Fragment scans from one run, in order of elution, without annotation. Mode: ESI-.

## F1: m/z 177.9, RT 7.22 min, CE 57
High (> 30 %)	177.9
Mid (10–30 %)	99.9
Low (≤ 10 %)	100.9 104.1 177.9 177.9

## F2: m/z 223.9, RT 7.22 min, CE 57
High (> 30 %)	177.9
Mid (10–30 %)	99.9 175.9 179.9 193.9 223.8
Low (≤ 10 %)	62.0 178.9 194.9

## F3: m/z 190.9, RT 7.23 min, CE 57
High (> 30 %)	102.9 146.9
Mid (10–30 %)	87.9 103.9 123.9
Low (≤ 10 %)	105.9 146.9 162.9

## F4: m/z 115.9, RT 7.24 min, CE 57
High (> 30 %)	99.9 115.9
Low (≤ 10 %)	72.0 73.0 98.0

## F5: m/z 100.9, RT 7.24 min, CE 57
High (> 30 %)	99.9
Low (≤ 10 %)	100.9 100.9

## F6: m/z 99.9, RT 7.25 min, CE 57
High (> 30 %)	99.9
Low (≤ 10 %)	99.9

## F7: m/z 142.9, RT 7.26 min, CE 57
High (> 30 %)	99.9 113.9
Mid (10–30 %)	97.9 143.0
Low (≤ 10 %)	55.0 81.3 91.6

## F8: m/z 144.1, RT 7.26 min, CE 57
High (> 30 %)	115.9
Mid (10–30 %)	99.9
Low (≤ 10 %)	116.9

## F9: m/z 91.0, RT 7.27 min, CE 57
High (> 30 %)	64.4 65.4 70.5 90.9

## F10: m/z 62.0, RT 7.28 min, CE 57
High (> 30 %)	62.0

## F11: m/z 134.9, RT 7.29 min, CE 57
High (> 30 %)	134.9
Mid (10–30 %)	99.9
Low (≤ 10 %)	97.9 134.9 134.9

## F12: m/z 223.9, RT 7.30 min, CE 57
High (> 30 %)	177.9
Mid (10–30 %)	99.9 175.9 179.9 223.8
Low (≤ 10 %)	193.9 194.9

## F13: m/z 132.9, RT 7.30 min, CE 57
High (> 30 %)	115.9 132.9 132.9
Mid (10–30 %)	99.9
Low (≤ 10 %)	97.9 132.9 133.1

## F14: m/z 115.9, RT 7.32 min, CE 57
High (> 30 %)	99.9 115.9
Low (≤ 10 %)	73.0 98.0

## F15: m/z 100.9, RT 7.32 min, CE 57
High (> 30 %)	99.9
Low (≤ 10 %)	99.9 100.9 100.9

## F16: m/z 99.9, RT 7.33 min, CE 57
High (> 30 %)	99.9
Low (≤ 10 %)	99.9

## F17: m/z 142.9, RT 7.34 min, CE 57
High (> 30 %)	99.9 113.9
Mid (10–30 %)	97.9
Low (≤ 10 %)	51.3 52.0 68.7

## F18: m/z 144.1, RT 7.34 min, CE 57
High (> 30 %)	115.9
Mid (10–30 %)	99.9
Low (≤ 10 %)	116.9

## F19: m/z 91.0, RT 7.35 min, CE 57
High (> 30 %)	57.6 68.8

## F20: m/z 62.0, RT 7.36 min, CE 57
High (> 30 %)	62.0

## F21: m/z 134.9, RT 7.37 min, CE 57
High (> 30 %)	134.9
Mid (10–30 %)	99.9 134.9
Low (≤ 10 %)	100.9 134.9 134.9

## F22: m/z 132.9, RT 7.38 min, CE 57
High (> 30 %)	115.9 132.9 132.9
Mid (10–30 %)	99.9
Low (≤ 10 %)	80.1 97.9 116.9 125.4 132.9 133.1

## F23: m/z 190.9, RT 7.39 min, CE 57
High (> 30 %)	102.9 146.9
Mid (10–30 %)	87.9 103.9 123.9
Low (≤ 10 %)	105.9 146.9 162.9

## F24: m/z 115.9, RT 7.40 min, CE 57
High (> 30 %)	99.9 115.9
Low (≤ 10 %)	72.0 73.0 98.0

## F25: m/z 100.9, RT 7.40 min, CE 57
High (> 30 %)	99.9
Low (≤ 10 %)	99.9 100.9 100.9

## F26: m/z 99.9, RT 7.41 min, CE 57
High (> 30 %)	99.9
Low (≤ 10 %)	99.9

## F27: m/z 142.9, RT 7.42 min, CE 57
High (> 30 %)	99.9 113.9
Mid (10–30 %)	97.9
Low (≤ 10 %)	57.9 59.6 60.8 62.6

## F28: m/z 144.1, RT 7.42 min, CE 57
High (> 30 %)	115.9
Mid (10–30 %)	99.9
Low (≤ 10 %)	116.9

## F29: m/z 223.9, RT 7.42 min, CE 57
High (> 30 %)	177.9
Mid (10–30 %)	99.9 175.9 194.9
Low (≤ 10 %)	178.9 179.9 193.9 223.8

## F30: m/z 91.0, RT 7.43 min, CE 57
High (> 30 %)	53.4 55.8 57.4 60.1 60.5 73.9 74.1 74.7 85.3 87.4

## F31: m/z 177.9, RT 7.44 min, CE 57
High (> 30 %)	177.9
Mid (10–30 %)	99.9
Low (≤ 10 %)	82.1 100.9 134.1 177.9 177.9 178.1 178.1

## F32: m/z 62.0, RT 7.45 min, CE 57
High (> 30 %)	62.0

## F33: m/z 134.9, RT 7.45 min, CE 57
High (> 30 %)	134.9
Mid (10–30 %)	99.9 134.9
Low (≤ 10 %)	100.9 134.9

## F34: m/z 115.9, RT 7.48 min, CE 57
High (> 30 %)	99.9 115.9
Low (≤ 10 %)	73.0 98.0

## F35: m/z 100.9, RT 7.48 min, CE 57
High (> 30 %)	99.9
Low (≤ 10 %)	99.9 100.9 100.9

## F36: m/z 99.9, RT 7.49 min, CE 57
High (> 30 %)	99.9
Low (≤ 10 %)	99.9

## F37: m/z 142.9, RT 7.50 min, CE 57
High (> 30 %)	99.9 113.9
Mid (10–30 %)	97.9 136.7
Low (≤ 10 %)	62.2 66.0 81.1

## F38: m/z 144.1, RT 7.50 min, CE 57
High (> 30 %)	115.9
Mid (10–30 %)	99.9
Low (≤ 10 %)	116.9

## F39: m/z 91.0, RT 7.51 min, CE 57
High (> 30 %)	57.7 58.3 60.0 62.2 73.5 73.6 76.1 81.6 86.8 89.1

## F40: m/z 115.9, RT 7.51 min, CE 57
High (> 30 %)	99.9 115.9
Mid (10–30 %)	73.0
Low (≤ 10 %)	72.0 98.0

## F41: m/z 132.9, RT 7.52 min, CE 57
High (> 30 %)	115.9 132.9 132.9
Mid (10–30 %)	133.1
Low (≤ 10 %)	71.0 97.9 99.0 99.9 116.9 124.8

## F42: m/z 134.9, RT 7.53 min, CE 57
High (> 30 %)	134.9
Mid (10–30 %)	99.9
Low (≤ 10 %)	100.9 134.9 134.9

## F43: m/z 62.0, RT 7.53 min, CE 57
High (> 30 %)	62.0

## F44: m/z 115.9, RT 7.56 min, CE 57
High (> 30 %)	99.9 115.9
Low (≤ 10 %)	73.0 98.0 116.0

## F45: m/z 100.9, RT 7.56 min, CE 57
High (> 30 %)	99.9
Low (≤ 10 %)	99.9 100.9 100.9

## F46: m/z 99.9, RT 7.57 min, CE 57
High (> 30 %)	99.9
Low (≤ 10 %)	99.9

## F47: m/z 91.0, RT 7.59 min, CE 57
High (> 30 %)	75.9 84.4

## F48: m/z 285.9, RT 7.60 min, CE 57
High (> 30 %)	181.9 183.9 201.9 257.9
Mid (10–30 %)	125.2 161.4 184.9 186.7 213.9 235.6

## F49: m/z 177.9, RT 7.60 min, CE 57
High (> 30 %)	177.9
Mid (10–30 %)	99.9
Low (≤ 10 %)	56.6 58.4 70.7 72.4 104.7 117.3 139.3 145.9

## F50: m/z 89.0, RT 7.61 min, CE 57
High (> 30 %)	89.0
Mid (10–30 %)	65.1 67.3 84.0 86.6 89.0

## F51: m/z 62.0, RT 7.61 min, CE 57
High (> 30 %)	62.0

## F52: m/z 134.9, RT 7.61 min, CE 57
High (> 30 %)	134.9
Mid (10–30 %)	99.9 134.9
Low (≤ 10 %)	64.7 82.1 134.9

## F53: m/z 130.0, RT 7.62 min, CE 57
High (> 30 %)	62.0 99.9 115.9
Mid (10–30 %)	86.1 116.9 130.1
Low (≤ 10 %)	50.0 75.8 88.0 104.1

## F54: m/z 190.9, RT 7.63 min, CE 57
High (> 30 %)	102.9 146.9
Mid (10–30 %)	87.9 103.9 123.9
Low (≤ 10 %)	105.9 146.9 162.9

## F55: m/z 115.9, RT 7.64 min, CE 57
High (> 30 %)	99.9 115.9
Mid (10–30 %)	73.0
Low (≤ 10 %)	72.0 98.0 116.0

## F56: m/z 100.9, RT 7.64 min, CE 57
High (> 30 %)	99.9
Low (≤ 10 %)	99.9 100.9 100.9

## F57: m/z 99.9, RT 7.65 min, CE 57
High (> 30 %)	99.9
Low (≤ 10 %)	99.9

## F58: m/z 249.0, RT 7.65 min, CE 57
High (> 30 %)	113.0
Low (≤ 10 %)	121.4 125.9 161.0

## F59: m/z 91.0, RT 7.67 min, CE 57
High (> 30 %)	53.7 64.7 73.5 79.4

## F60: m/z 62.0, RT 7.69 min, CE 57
High (> 30 %)	62.0

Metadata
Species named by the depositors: Eggerthella lenta
MS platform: Thermo Q Exactive HF hybrid Orbitrap
Sample: chromatography: HILIC; ACQUITY UPLC BEH Amide (150 x 2.1mm,1.7um); material: Bacterial culture supernatant
Title: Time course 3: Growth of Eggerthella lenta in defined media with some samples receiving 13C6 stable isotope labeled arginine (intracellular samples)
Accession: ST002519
